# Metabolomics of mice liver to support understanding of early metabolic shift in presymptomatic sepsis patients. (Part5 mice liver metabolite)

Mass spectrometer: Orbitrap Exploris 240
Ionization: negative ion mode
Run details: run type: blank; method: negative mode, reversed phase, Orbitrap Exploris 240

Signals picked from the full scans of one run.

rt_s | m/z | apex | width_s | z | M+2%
601 | 690.750 | 3.5e4 | 22 | - | -
601 | 187.097 | 3.3e4 | 20 | - | -
601 | 86.947 | 2.9e4 | 7 | - | -
601 | 321.872 | 2.6e4 | 14 | - | -
602 | 102.934 | 8.0e4 | 7 | - | -
602 | 475.175 | 7.0e4 | 5 | - | -
602 | 485.130 | 6.3e4 | 4 | - | -
602 | 424.178 | 5.9e4 | 5 | - | -
602 | 553.118 | 4.9e4 | 9 | - | -
602 | 394.817 | 3.6e4 | 7 | - | -
602 | 621.106 | 3.2e4 | 6 | - | -
602 | 344.864 | 3.1e4 | 10 | - | -
602 | 75.009 | 2.7e4 | 5 | - | -
602 | 257.919 | 4.7e4 | 20 | - | -
602 | 324.908 | 3.8e4 | 8 | - | -
602 | 162.933 | 3.1e4 | 7 | - | -
603 | 390.098 | 5.6e4 | 5 | - | -
603 | 318.070 | 3.9e4 | 3 | - | -
603 | 621.766 | 3.0e4 | 3 | - | -
603 | 582.881 | 3.0e4 | 5 | - | -
603 | 341.076 | 7.8e4 | 3 | - | -
603 | 380.070 | 6.1e4 | 3 | - | -
603 | 557.871 | 4.5e4 | 11 | - | -
603 | 262.858 | 3.7e4 | 8 | - | -
603 | 178.904 | 3.6e4 | 61 | - | -
603 | 293.179 | 3.4e4 | 7 | - | -
603 | 689.093 | 3.4e4 | 5 | - | -
603 | 518.831 | 3.1e4 | 21 | - | -
603 | 141.868 | 2.8e4 | 5 | - | -
603 | 530.792 | 2.4e4 | 3 | - | -
604 | 489.825 | 4.9e4 | 141 | - | -
604 | 624.707 | 4.5e4 | 43 | - | -
604 | 308.864 | 4.3e4 | 12 | - | -
604 | 348.839 | 3.3e4 | 13 | - | -
604 | 130.984 | 2.9e4 | 14 | - | -
604 | 246.908 | 2.5e4 | 5 | - | -
604 | 388.889 | 2.5e4 | 16 | - | -
605 | 384.874 | 5.5e4 | 24 | - | -
605 | 220.945 | 3.2e4 | 4 | - | -
605 | 320.834 | 3.2e4 | 11 | - | -
605 | 236.920 | 2.9e4 | 38 | - | -
605 | 347.841 | 2.8e4 | 7 | - | -
606 | 212.911 | 1.1e5 | 3 | - | -
606 | 235.827 | 5.8e4 | 24 | - | -
606 | 358.841 | 5.7e4 | 166 | - | -
606 | 165.844 | 5.4e4 | 77 | - | -
606 | 624.755 | 5.1e4 | 129 | - | -
606 | 158.939 | 4.8e4 | 8 | - | -
606 | 673.742 | 4.7e4 | 36 | - | -
606 | 223.951 | 3.7e4 | 13 | - | -
606 | 142.929 | 3.2e4 | 5 | - | -
606 | 550.799 | 2.7e4 | 9 | - | -
606 | 166.920 | 2.5e4 | 5 | - | -
607 | 89.941 | 4.3e4 | 31 | - | -
607 | 463.890 | 3.7e4 | 15 | - | -
607 | 248.922 | 3.6e4 | 53 | - | -
607 | 260.902 | 3.6e4 | 9 | - | -
607 | 302.874 | 3.2e4 | 4 | - | -
607 | 214.880 | 3.0e4 | 7 | - | -
607 | 251.938 | 4.1e4 | 72 | - | -
607 | 464.163 | 3.9e4 | 18 | - | -
607 | 598.855 | 3.3e4 | 5 | - | -
607 | 611.718 | 3.1e4 | 5 | - | -
608 | 223.901 | 1.2e5 | 16 | - | -
608 | 209.919 | 4.0e4 | 5 | - | -
608 | 553.876 | 3.3e4 | 9 | - | -
608 | 617.767 | 3.3e4 | 22 | - | -
608 | 178.961 | 3.2e4 | 5 | - | -
608 | 126.905 | 3.2e4 | 10 | - | -
608 | 179.903 | 3.1e4 | 18 | - | -
608 | 314.848 | 3.0e4 | 15 | - | -
608 | 191.946 | 3.0e4 | 9 | - | -
608 | 483.792 | 2.7e4 | 4 | - | -
609 | 210.867 | 5.6e4 | 106 | - | -
609 | 146.884 | 4.2e4 | 41 | - | -
609 | 147.935 | 4.0e4 | 18 | - | -
609 | 261.881 | 2.9e4 | 9 | - | -
609 | 138.899 | 2.9e4 | 11 | - | -
609 | 756.741 | 2.8e4 | 7 | - | -
609 | 209.929 | 2.7e4 | 24 | - | -
609 | 159.887 | 2.6e4 | 4 | - | -
609 | 199.894 | 2.6e4 | 8 | - | -
609 | 188.888 | 4.8e4 | 39 | - | -
609 | 126.874 | 4.5e4 | 82 | - | -
610 | 233.890 | 4.3e4 | 48 | - | -
610 | 452.923 | 3.9e4 | 85 | - | -
610 | 556.720 | 3.5e4 | 45 | - | -
610 | 324.908 | 3.2e4 | 7 | - | -
610 | 123.911 | 3.1e4 | 10 | - | -
610 | 318.872 | 3.1e4 | 7 | - | -
610 | 236.880 | 3.0e4 | 5 | - | -
610 | 128.871 | 2.8e4 | 12 | - | -
610 | 187.873 | 2.8e4 | 14 | - | -
610 | 164.896 | 2.5e4 | 5 | - | -
611 | 372.901 | 3.3e4 | 26 | - | -
611 | 533.808 | 3.3e4 | 5 | - | -
611 | 610.809 | 4.6e4 | 17 | - | -
611 | 541.824 | 4.3e4 | 20 | - | -
611 | 218.868 | 4.1e4 | 7 | - | -
611 | 176.949 | 3.7e4 | 35 | - | -
611 | 221.842 | 3.3e4 | 13 | - | -
611 | 324.846 | 2.4e4 | 10 | - | -
612 | 659.751 | 2.8e4 | 6 | - | -
612 | 414.851 | 2.7e4 | 5 | - | -
613 | 539.825 | 3.6e4 | 16 | - | -
613 | 778.711 | 3.1e4 | 9 | - | -
613 | 522.776 | 3.1e4 | 5 | - | -
613 | 102.934 | 8.0e4 | 10 | - | -
613 | 147.942 | 2.9e4 | 5 | - | -
613 | 227.887 | 2.9e4 | 8 | - | -
613 | 214.926 | 2.6e4 | 9 | - | -
614 | 514.894 | 5.9e4 | 28 | - | -
614 | 524.775 | 4.9e4 | 42 | - | -
614 | 333.864 | 3.5e4 | 13 | - | -
614 | 507.876 | 3.4e4 | 31 | - | -
614 | 204.974 | 3.4e4 | 28 | - | -
614 | 306.859 | 2.7e4 | 3 | - | -
615 | 172.894 | 4.0e4 | 53 | - | -
615 | 178.961 | 4.0e4 | 7 | - | -
615 | 293.179 | 3.2e4 | 7 | - | -
615 | 262.858 | 2.5e4 | 5 | - | -
615 | 319.890 | 3.3e4 | 14 | - | -
615 | 330.899 | 2.9e4 | 11 | - | -
615 | 525.772 | 2.5e4 | 7 | - | -
616 | 141.936 | 3.2e4 | 3 | - | -
616 | 166.994 | 3.2e4 | 14 | - | -
616 | 180.919 | 2.6e4 | 5 | - | -
617 | 271.874 | 5.5e4 | 44 | - | -
617 | 398.887 | 3.9e4 | 39 | - | -
617 | 426.829 | 3.9e4 | 91 | - | -
617 | 146.884 | 3.9e4 | 45 | - | -
617 | 142.929 | 3.7e4 | 7 | - | -
617 | 284.878 | 3.6e4 | 8 | - | -
617 | 131.944 | 3.4e4 | 7 | - | -
617 | 171.947 | 3.2e4 | 7 | - | -
617 | 220.945 | 2.9e4 | 5 | - | -
617 | 165.894 | 2.7e4 | 9 | - | -
617 | 657.717 | 2.7e4 | 13 | - | -
617 | 102.957 | 2.5e4 | 9 | - | -
617 | 299.259 | 4.2e4 | 7 | - | -
617 | 114.949 | 3.6e4 | 13 | - | -
617 | 365.884 | 3.2e4 | 14 | - | -
617 | 215.862 | 3.0e4 | 4 | - | -
617 | 199.894 | 2.9e4 | 7 | - | -
617 | 336.846 | 2.8e4 | 13 | - | -
617 | 437.814 | 2.7e4 | 4 | - | -
617 | 606.788 | 2.6e4 | 6 | - | -
618 | 444.182 | 3.9e4 | 5 | - | -
618 | 493.820 | 2.8e4 | 7 | - | -
618 | 186.114 | 2.6e4 | 5 | - | -
618 | 191.937 | 2.3e4 | 4 | - | -
619 | 517.779 | 4.1e4 | 10 | - | -
619 | 434.153 | 4.0e4 | 3 | - | -
619 | 162.933 | 3.8e4 | 20 | - | -
619 | 130.984 | 3.4e4 | 7 | - | -
619 | 527.808 | 3.1e4 | 9 | - | -
619 | 350.858 | 3.0e4 | 21 | - | -
619 | 146.942 | 3.0e4 | 10 | - | -
619 | 544.819 | 4.1e4 | 133 | - | -
619 | 297.925 | 3.8e4 | 12 | - | -
619 | 101.981 | 3.7e4 | 7 | - | -
619 | 257.906 | 2.6e4 | 15 | - | -
620 | 342.854 | 4.1e4 | 10 | - | -
620 | 236.879 | 3.6e4 | 9 | - | -
620 | 451.808 | 3.3e4 | 11 | - | -
620 | 557.871 | 3.3e4 | 7 | - | -
620 | 276.896 | 3.3e4 | 35 | - | -
620 | 483.791 | 2.9e4 | 9 | - | -
620 | 100.905 | 2.7e4 | 5 | - | -
621 | 102.934 | 8.2e4 | 8 | - | -
621 | 321.872 | 2.6e4 | 6 | - | -
621 | 481.793 | 2.4e4 | 5 | - | -
621 | 617.768 | 3.6e4 | 11 | - | -
621 | 214.926 | 3.1e4 | 17 | - | -
621 | 388.890 | 2.7e4 | 9 | - | -
622 | 598.854 | 4.5e4 | 45 | - | -
622 | 147.939 | 3.7e4 | 38 | - | -
622 | 690.750 | 3.4e4 | 15 | - | -
622 | 367.877 | 3.0e4 | 4 | - | -
622 | 167.923 | 2.7e4 | 6 | - | -
622 | 131.935 | 2.4e4 | 3 | - | -
623 | 480.811 | 4.9e4 | 61 | - | -
623 | 672.781 | 3.7e4 | 6 | - | -
623 | 488.778 | 3.1e4 | 7 | - | -
623 | 182.902 | 4.4e4 | 80 | - | -
623 | 147.942 | 3.5e4 | 18 | - | -
623 | 141.868 | 3.0e4 | 12 | - | -
623 | 744.784 | 2.3e4 | 4 | - | -
624 | 348.839 | 3.4e4 | 11 | - | -
624 | 466.796 | 3.1e4 | 11 | - | -
624 | 181.907 | 3.0e4 | 21 | - | -
624 | 553.876 | 2.7e4 | 7 | - | -
624 | 131.944 | 2.6e4 | 9 | - | -
624 | 147.935 | 2.5e4 | 10 | - | -
625 | 219.951 | 1.0e5 | 16 | - | -
625 | 654.805 | 4.3e4 | 64 | - | -
625 | 519.778 | 4.2e4 | 48 | - | -
625 | 193.997 | 4.1e4 | 9 | - | -
625 | 203.074 | 3.8e4 | 28 | - | -
625 | 463.890 | 3.7e4 | 18 | - | -
